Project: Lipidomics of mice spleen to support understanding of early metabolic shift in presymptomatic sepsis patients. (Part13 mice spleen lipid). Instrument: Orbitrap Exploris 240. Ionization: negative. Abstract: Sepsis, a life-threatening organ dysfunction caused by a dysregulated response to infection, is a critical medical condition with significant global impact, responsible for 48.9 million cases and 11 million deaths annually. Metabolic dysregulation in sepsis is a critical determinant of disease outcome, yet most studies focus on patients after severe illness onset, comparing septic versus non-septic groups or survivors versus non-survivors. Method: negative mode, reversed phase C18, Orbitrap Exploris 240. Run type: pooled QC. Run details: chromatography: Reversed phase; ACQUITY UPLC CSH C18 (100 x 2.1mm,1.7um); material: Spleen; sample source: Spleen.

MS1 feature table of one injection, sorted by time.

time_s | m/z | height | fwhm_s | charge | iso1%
285 | 299.044 | 1.3e6 | 5 | - | -
285 | 201.071 | 1.3e6 | 5 | - | -
285 | 921.030 | 1.1e6 | 5 | - | -
285 | 200.802 | 1.0e6 | 5 | - | -
285 | 847.206 | 1.0e6 | 5 | - | -
285 | 919.032 | 9.2e5 | 6 | - | -
285 | 918.032 | 8.5e5 | 8 | - | -
285 | 201.052 | 7.4e5 | 6 | - | -
285 | 227.495 | 7.1e5 | 5 | - | -
285 | 901.081 | 6.7e5 | 7 | - | -
285 | 201.302 | 6.5e5 | 6 | - | -
285 | 930.076 | 6.4e5 | 8 | - | -
285 | 317.072 | 6.3e5 | 6 | - | -
286 | 298.046 | 2.0e6 | 5 | - | -
286 | 581.140 | 2.0e6 | 5 | 1 | 58
286 | 828.197 | 1.9e6 | 6 | - | -
286 | 784.189 | 1.7e6 | 4 | 1 | 47
286 | 923.140 | 9.7e5 | 2 | 1 | 85
286 | 944.065 | 7.6e5 | 8 | - | -
286 | 942.068 | 7.0e5 | 11 | - | -
287 | 820.186 | 3.0e6 | 8 | 1 | 79
287 | 883.056 | 2.8e6 | 24 | - | -
287 | 783.188 | 9.8e5 | 5 | - | -
287 | 931.075 | 6.9e5 | 6 | - | -
287 | 847.086 | 6.0e5 | 7 | - | -
287 | 906.066 | 5.7e5 | 5 | - | -
287 | 872.187 | 4.6e5 | 8 | - | -
287 | 888.051 | 7.7e5 | 14 | 1 | 57
287 | 955.120 | 6.8e5 | 6 | - | -
287 | 897.082 | 6.5e5 | 14 | - | -
287 | 954.123 | 6.1e5 | 3 | - | -
287 | 857.117 | 5.7e5 | 8 | - | -
288 | 877.159 | 2.1e6 | 12 | - | -
288 | 759.152 | 9.4e5 | 3 | 1 | 74
289 | 654.302 | 1.2e6 | 4 | - | -
289 | 713.147 | 9.8e5 | 4 | 1 | 57
289 | 655.159 | 4.4e5 | 8 | - | -
289 | 887.119 | 3.1e5 | 6 | 1 | 85
289 | 670.120 | 6.4e5 | 4 | - | -
290 | 904.114 | 9.9e5 | 6 | - | -
290 | 715.123 | 5.6e5 | 4 | 1 | 57
291 | 893.155 | 2.4e6 | 5 | 1 | 75
291 | 819.517 | 1.7e6 | 6 | 1 | 53
291 | 941.154 | 7.2e5 | 5 | 1 | 63
291 | 940.162 | 6.8e5 | 4 | - | -
291 | 939.161 | 6.0e5 | 5 | - | -
291 | 943.070 | 3.0e5 | 5 | - | -
291 | 923.030 | 3.0e5 | 14 | - | -
291 | 945.066 | 3.0e5 | 5 | - | -
292 | 695.129 | 5.4e5 | 5 | 1 | 52
294 | 860.128 | 5.0e5 | 6 | - | -
294 | 235.926 | 2.8e5 | 14 | - | -
294 | 857.131 | 1.7e6 | 8 | 1 | 65
294 | 809.133 | 4.3e5 | 7 | 1 | 63
294 | 447.064 | 4.3e5 | 11 | - | -
294 | 948.116 | 4.2e5 | 5 | 1 | 76
294 | 508.876 | 4.0e5 | 11 | - | -
294 | 965.991 | 3.6e5 | 6 | - | -
294 | 835.168 | 3.1e5 | 3 | - | -
294 | 881.036 | 2.8e5 | 5 | - | -
295 | 914.009 | 3.0e6 | 6 | - | -
295 | 653.087 | 1.7e6 | 5 | 1 | 60
295 | 581.049 | 1.7e6 | 5 | 1 | 46
295 | 717.105 | 1.4e6 | 4 | 1 | 56
295 | 790.049 | 6.6e5 | 5 | - | -
295 | 938.090 | 5.8e5 | 6 | 1 | 79
295 | 791.238 | 5.3e5 | 3 | - | -
295 | 672.025 | 4.5e5 | 5 | - | -
295 | 744.226 | 4.5e5 | 3 | - | -
295 | 599.060 | 4.4e5 | 4 | - | -
295 | 445.084 | 4.1e5 | 12 | - | -
295 | 879.039 | 4.0e5 | 7 | - | -
295 | 227.494 | 3.3e5 | 5 | - | -
295 | 239.068 | 2.9e5 | 3 | - | -
296 | 877.113 | 1.4e6 | 6 | 1 | 62
296 | 905.978 | 1.0e6 | 6 | 1 | 62
296 | 934.068 | 9.8e5 | 6 | 1 | 65
296 | 787.147 | 7.3e5 | 6 | 1 | 58
296 | 849.111 | 1.7e6 | 5 | 1 | 76
296 | 806.135 | 1.6e6 | 6 | 1 | 61
296 | 859.131 | 1.1e6 | 7 | - | -
296 | 903.979 | 7.1e5 | 6 | 1 | 78
296 | 871.006 | 5.8e5 | 7 | 1 | 68
296 | 203.074 | 4.5e5 | 7 | - | -
296 | 974.019 | 3.8e5 | 7 | 1 | 88
296 | 912.019 | 3.8e5 | 3 | - | -
296 | 919.167 | 3.7e5 | 7 | 1 | 91
296 | 719.148 | 3.4e5 | 3 | 1 | 53
296 | 898.080 | 3.1e5 | 14 | - | -
297 | 915.009 | 2.1e6 | 6 | - | -
297 | 924.038 | 2.1e6 | 6 | 1 | 73
297 | 699.185 | 1.0e6 | 5 | 1 | 48
297 | 845.533 | 9.6e5 | 5 | 1 | 55
297 | 655.066 | 5.2e5 | 4 | 1 | 56
297 | 729.085 | 5.0e5 | 7 | - | -
297 | 815.141 | 4.4e5 | 5 | 1 | 49
297 | 801.138 | 4.3e5 | 8 | - | -
297 | 869.009 | 4.1e5 | 7 | 1 | 83
297 | 821.141 | 3.9e5 | 5 | - | -
297 | 873.070 | 3.7e5 | 5 | - | -
297 | 930.058 | 3.4e5 | 6 | - | -
298 | 730.086 | 4.4e5 | 7 | 1 | 50
298 | 818.066 | 3.6e5 | 8 | - | -
298 | 890.099 | 3.0e5 | 6 | - | -
298 | 910.023 | 2.8e5 | 5 | 1 | 71
300 | 793.170 | 6.9e5 | 4 | - | -
300 | 794.172 | 6.9e5 | 5 | - | -
302 | 848.057 | 7.2e5 | 7 | 1 | 69
302 | 579.070 | 6.1e5 | 10 | 1 | 43
302 | 829.134 | 5.5e5 | 9 | - | -
302 | 830.135 | 4.9e5 | 8 | 1 | 67
302 | 858.086 | 4.5e5 | 9 | 1 | 69
304 | 939.161 | 4.1e5 | 5 | - | -
304 | 940.162 | 3.9e5 | 6 | - | -
305 | 1007.148 | 4.1e5 | 5 | 1 | 85
306 | 893.155 | 1.3e6 | 7 | - | -
306 | 894.156 | 1.3e6 | 6 | 1 | 79
306 | 917.098 | 7.5e5 | 5 | 1 | 68
306 | 839.082 | 6.0e5 | 5 | 1 | 65
306 | 929.968 | 5.1e5 | 5 | 1 | 60
306 | 927.971 | 4.2e5 | 5 | 1 | 67
306 | 922.077 | 3.8e5 | 6 | 1 | 77
306 | 938.000 | 2.9e5 | 5 | 1 | 74
306 | 803.105 | 2.8e6 | 5 | 1 | 76
306 | 849.110 | 1.8e6 | 5 | 1 | 85
306 | 727.110 | 9.6e5 | 6 | - | -
306 | 1067.115 | 4.0e5 | 7 | 1 | 104
307 | 817.157 | 1.7e6 | 6 | 1 | 79
307 | 669.120 | 7.9e5 | 9 | 1 | 67
307 | 991.097 | 4.5e5 | 5 | 1 | 67
307 | 989.099 | 3.5e5 | 6 | - | -
307 | 999.129 | 1.6e6 | 5 | 1 | 92
307 | 821.533 | 1.3e6 | 5 | 1 | 55
307 | 728.108 | 1.1e6 | 8 | - | -
307 | 729.110 | 8.2e5 | 7 | 1 | 72
307 | 1069.110 | 4.7e5 | 7 | 1 | 73
307 | 990.099 | 3.6e5 | 5 | - | -
307 | 798.102 | 3.3e5 | 5 | 1 | 65
308 | 653.180 | 1.2e6 | 5 | - | -
308 | 654.181 | 8.5e5 | 5 | 1 | 56
308 | 788.073 | 8.3e5 | 5 | 1 | 57
308 | 689.156 | 6.2e5 | 5 | - | -
308 | 691.154 | 5.1e5 | 5 | 1 | 52
308 | 767.172 | 3.7e5 | 5 | 1 | 66
308 | 780.043 | 3.3e5 | 5 | 1 | 69
308 | 716.175 | 3.2e5 | 5 | 1 | 65
309 | 795.517 | 2.2e6 | 5 | 1 | 46
309 | 745.117 | 1.5e6 | 7 | 1 | 68
309 | 461.116 | 1.4e6 | 8 | 1 | 36
309 | 769.146 | 9.5e5 | 5 | 1 | 62
309 | 655.065 | 6.5e5 | 8 | 1 | 63
309 | 623.168 | 5.0e5 | 6 | 1 | 64
309 | 690.157 | 4.7e5 | 5 | - | -
309 | 256.955 | 4.2e5 | 16 | - | -
309 | 662.084 | 3.6e5 | 6 | - | -
309 | 778.044 | 3.2e5 | 5 | - | -
309 | 709.021 | 3.1e5 | 8 | 1 | 53
309 | 714.054 | 3.0e6 | 8 | 1 | 57
309 | 724.083 | 2.1e6 | 6 | 1 | 58
309 | 704.026 | 2.1e6 | 8 | 1 | 55
309 | 729.177 | 1.3e6 | 6 | - | -
309 | 667.135 | 1.1e6 | 8 | 1 | 51
309 | 371.066 | 6.7e5 | 10 | 1 | 33
309 | 799.141 | 6.4e5 | 10 | 1 | 61
309 | 738.135 | 6.1e5 | 6 | 1 | 59
309 | 764.037 | 5.2e5 | 8 | 1 | 66
309 | 818.066 | 4.1e5 | 8 | 1 | 72
309 | 774.066 | 3.5e5 | 6 | - | -
309 | 808.037 | 3.4e5 | 10 | 1 | 70
309 | 709.181 | 3.2e5 | 6 | 1 | 46
309 | 693.997 | 2.9e5 | 9 | - | -
310 | 793.136 | 1.5e6 | 5 | - | -
310 | 579.161 | 9.5e5 | 6 | 1 | 47
310 | 916.007 | 8.3e5 | 5 | 1 | 61
310 | 859.133 | 6.3e5 | 11 | 1 | 59
310 | 219.845 | 4.3e5 | 16 | - | -
310 | 881.518 | 4.2e5 | 5 | 1 | 58
310 | 533.155 | 3.7e5 | 5 | 1 | 56
310 | 934.080 | 3.4e5 | 6 | 1 | 82
311 | 409.311 | 1.7e6 | 5 | 1 | 33
311 | 708.021 | 7.4e5 | 8 | - | -
311 | 914.009 | 7.0e5 | 5 | 1 | 85
311 | 924.052 | 5.9e5 | 6 | 1 | 72
311 | 210.950 | 4.3e5 | 18 | - | -
311 | 769.502 | 4.2e5 | 5 | 1 | 38
311 | 949.162 | 3.7e5 | 8 | 1 | 77
311 | 905.977 | 3.3e5 | 14 | - | -
311 | 996.095 | 6.4e5 | 5 | 1 | 79
311 | 977.170 | 6.0e5 | 5 | 1 | 77
311 | 871.142 | 4.1e5 | 6 | 1 | 69
311 | 695.995 | 3.4e5 | 8 | 1 | 50
311 | 908.120 | 3.2e5 | 6 | 1 | 48
311 | 221.843 | 3.1e5 | 16 | - | -
314 | 840.008 | 8.6e5 | 3 | 1 | 55
314 | 755.114 | 8.5e5 | 3 | 1 | 64
314 | 838.012 | 6.7e5 | 4 | 1 | 79
314 | 829.116 | 6.3e5 | 3 | 1 | 66
314 | 774.037 | 4.6e5 | 3 | - | -
314 | 829.980 | 3.7e5 | 3 | - | -
314 | 848.040 | 3.1e5 | 3 | - | -
